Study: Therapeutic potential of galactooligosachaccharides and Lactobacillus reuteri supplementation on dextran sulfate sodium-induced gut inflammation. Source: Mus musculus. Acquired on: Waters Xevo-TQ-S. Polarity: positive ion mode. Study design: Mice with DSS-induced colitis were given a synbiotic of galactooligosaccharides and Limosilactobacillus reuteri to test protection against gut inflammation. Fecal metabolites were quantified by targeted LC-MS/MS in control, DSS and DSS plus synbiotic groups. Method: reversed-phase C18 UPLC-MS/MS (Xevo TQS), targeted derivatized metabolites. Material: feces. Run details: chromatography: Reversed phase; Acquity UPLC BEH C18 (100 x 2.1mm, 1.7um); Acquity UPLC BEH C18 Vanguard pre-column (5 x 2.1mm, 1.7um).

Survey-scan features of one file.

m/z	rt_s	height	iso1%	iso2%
272.000	94	1.2e4	-	-
121.900	100	1.2e6	-	-
272.000	100	1.0e4	-	-
272.000	109	8.9e3	-	-
121.900	113	1.0e4	-	-
267.000	113	1.5e7	-	-
121.900	117	4.3e3	-	-
273.000	118	4.8e3	-	-
272.000	119	3.1e4	-	-
276.100	123	1.8e7	-	-
278.000	124	8.0e3	-	-
272.000	127	3.5e4	-	-
278.000	136	7.6e3	-	-
273.000	140	8.2e3	-	-
